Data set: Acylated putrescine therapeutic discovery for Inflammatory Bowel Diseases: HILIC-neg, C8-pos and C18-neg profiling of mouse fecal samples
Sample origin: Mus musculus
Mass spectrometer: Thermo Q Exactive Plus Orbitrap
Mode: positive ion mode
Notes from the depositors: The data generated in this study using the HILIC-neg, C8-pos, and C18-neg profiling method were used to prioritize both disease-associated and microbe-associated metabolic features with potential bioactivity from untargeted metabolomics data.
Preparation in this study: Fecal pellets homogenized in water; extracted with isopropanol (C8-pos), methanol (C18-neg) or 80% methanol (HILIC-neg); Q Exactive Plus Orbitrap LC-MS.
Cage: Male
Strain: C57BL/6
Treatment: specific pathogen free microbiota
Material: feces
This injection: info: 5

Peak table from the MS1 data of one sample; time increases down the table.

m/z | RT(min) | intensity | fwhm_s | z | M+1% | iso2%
629.403 | 6.27 | 4.2e5 | 3 | 1 | 45 | -
459.201 | 6.27 | 2.9e5 | 7 | - | - | -
354.270 | 6.27 | 9.0e5 | 28 | - | - | -
669.487 | 6.27 | 2.7e5 | 5 | - | - | -
417.373 | 6.27 | 1.3e6 | 4 | 1 | 31 | 5
439.355 | 6.28 | 1.2e6 | 3 | 1 | 33 | -
306.277 | 6.28 | 1.0e6 | 20 | - | - | -
425.378 | 6.28 | 7.3e5 | 7 | - | - | -
399.362 | 6.28 | 6.4e5 | 4 | 1 | 30 | -
405.300 | 6.28 | 6.3e5 | 8 | 1 | 28 | 53
434.400 | 6.28 | 3.8e5 | 4 | 1 | 34 | -
571.081 | 6.28 | 3.4e5 | 7 | - | - | -
556.406 | 6.28 | 2.9e5 | 6 | 1 | 26 | -
369.231 | 6.28 | 2.8e5 | 4 | - | - | -
329.243 | 6.28 | 1.4e6 | 3 | - | - | -
309.279 | 6.28 | 1.2e6 | 3 | 1 | 21 | -
326.305 | 6.28 | 1.1e6 | 3 | 1 | 23 | -
266.173 | 6.28 | 9.6e5 | 5 | 1 | 15 | -
256.227 | 6.28 | 3.7e5 | 5 | 1 | 15 | -
402.338 | 6.28 | 3.0e5 | 4 | - | - | -
263.237 | 6.28 | 2.9e5 | 4 | - | - | -
697.467 | 6.29 | 2.7e5 | 4 | - | - | -
723.542 | 6.29 | 5.0e5 | 9 | - | - | -
323.226 | 6.30 | 9.3e5 | 5 | - | - | -
607.498 | 6.30 | 9.1e5 | 3 | 1 | 39 | -
391.213 | 6.30 | 8.9e5 | 5 | 1 | 22 | -
629.479 | 6.30 | 7.7e5 | 3 | 1 | 37 | 11
383.247 | 6.30 | 6.2e5 | 5 | 1 | 23 | -
355.252 | 6.30 | 4.5e5 | 5 | 1 | 22 | -
405.229 | 6.30 | 3.3e5 | 5 | - | - | -
330.246 | 6.30 | 2.9e5 | 3 | - | - | -
278.245 | 6.30 | 4.3e5 | 18 | 1 | 19 | -
432.384 | 6.30 | 3.7e5 | 5 | 1 | 28 | -
654.475 | 6.30 | 2.5e5 | 7 | 3 | 92 | -
625.124 | 6.31 | 2.6e5 | 7 | 3 | 100 | -
444.383 | 6.32 | 5.6e5 | 7 | 1 | 31 | -
724.043 | 6.32 | 3.9e5 | 8 | 2 | 44 | -
337.308 | 6.32 | 1.4e6 | 4 | 1 | 21 | -
343.321 | 6.33 | 5.2e5 | 4 | 1 | 21 | -
639.799 | 6.33 | 2.5e5 | 7 | 3 | 104 | -
362.363 | 6.34 | 1.4e6 | 4 | 1 | 25 | 3
571.397 | 6.34 | 3.6e5 | 5 | 1 | 43 | -
376.379 | 6.34 | 3.5e5 | 4 | 1 | 25 | -
664.140 | 6.34 | 3.1e5 | 6 | - | - | -
678.481 | 6.34 | 2.7e5 | 5 | 3 | 73 | -
580.401 | 6.36 | 5.0e5 | 4 | 1 | 37 | 18
663.805 | 6.36 | 2.5e5 | 8 | - | - | -
383.292 | 6.36 | 2.5e5 | 4 | 1 | 34 | -
383.367 | 6.36 | 5.1e5 | 5 | 1 | 35 | -
460.415 | 6.36 | 3.6e5 | 5 | 1 | 33 | -
334.308 | 6.37 | 7.7e5 | 4 | 1 | 21 | -
411.362 | 6.37 | 3.9e5 | 4 | 1 | 32 | -
465.371 | 6.38 | 5.7e5 | 6 | 1 | 40 | -
634.454 | 6.38 | 3.9e5 | 8 | - | - | -
649.130 | 6.40 | 3.2e5 | 7 | 3 | 90 | -
619.778 | 6.42 | 3.3e5 | 7 | 3 | 126 | -
605.438 | 6.42 | 3.3e5 | 7 | - | - | -
436.379 | 6.42 | 2.7e5 | 4 | - | - | -
634.789 | 6.42 | 3.6e5 | 7 | - | - | -
441.334 | 6.42 | 3.1e5 | 4 | 1 | 31 | -
585.431 | 6.43 | 5.6e5 | 4 | 1 | 54 | -
252.045 | 6.43 | 2.6e5 | 9 | - | - | -
613.387 | 6.43 | 3.0e5 | 4 | 1 | 42 | -
620.448 | 6.44 | 2.5e5 | 6 | - | - | -
592.457 | 6.44 | 1.6e6 | 5 | 1 | 38 | 8
395.367 | 6.44 | 9.2e5 | 5 | 1 | 34 | -
674.156 | 6.44 | 3.2e5 | 7 | - | - | -
810.495 | 6.44 | 3.1e5 | 4 | - | - | -
349.241 | 6.44 | 3.0e5 | 4 | 1 | 24 | -
688.832 | 6.44 | 2.7e5 | 6 | - | - | -
605.103 | 6.44 | 3.4e5 | 7 | 1 | 29 | -
467.329 | 6.45 | 3.6e5 | 3 | 1 | 32 | -
417.229 | 6.45 | 2.6e5 | 4 | - | - | -
879.720 | 6.45 | 3.7e5 | 3 | 1 | 55 | -
605.772 | 6.45 | 2.5e5 | 7 | - | - | -
664.437 | 6.46 | 5.1e5 | 4 | 1 | 49 | -
391.318 | 6.46 | 8.5e5 | 3 | 1 | 19 | -
474.430 | 6.47 | 4.3e5 | 4 | 1 | 31 | -
659.481 | 6.47 | 3.7e5 | 9 | - | - | -
788.689 | 6.47 | 1.4e6 | 3 | 1 | 59 | -
494.360 | 6.47 | 8.6e5 | 4 | 1 | 31 | -
575.752 | 6.47 | 3.2e5 | 5 | 3 | 128 | -
377.300 | 6.48 | 6.4e5 | 5 | - | - | -
718.631 | 6.48 | 4.3e5 | 5 | 1 | 47 | -
934.746 | 6.48 | 4.3e5 | 3 | 1 | 70 | -
571.429 | 6.48 | 3.4e5 | 4 | 2 | 44 | -
574.409 | 6.48 | 5.5e5 | 5 | 1 | 32 | -
393.334 | 6.48 | 5.0e5 | 4 | - | - | -
673.821 | 6.48 | 4.4e5 | 4 | - | - | -
436.415 | 6.48 | 4.1e5 | 4 | - | - | -
538.423 | 6.48 | 3.2e5 | 4 | - | - | -
339.323 | 6.49 | 3.6e5 | 2 | - | - | -
629.794 | 6.49 | 3.0e5 | 9 | - | - | -
549.415 | 6.49 | 2.5e5 | 3 | 2 | 59 | -
723.600 | 6.49 | 1.2e6 | 4 | 1 | 51 | 17
496.376 | 6.49 | 9.8e5 | 3 | 1 | 32 | -
446.399 | 6.49 | 7.6e5 | 6 | 1 | 34 | -
759.672 | 6.49 | 6.0e5 | 4 | 1 | 58 | -
732.661 | 6.49 | 4.2e5 | 3 | - | - | -
644.469 | 6.49 | 4.0e5 | 6 | - | - | -
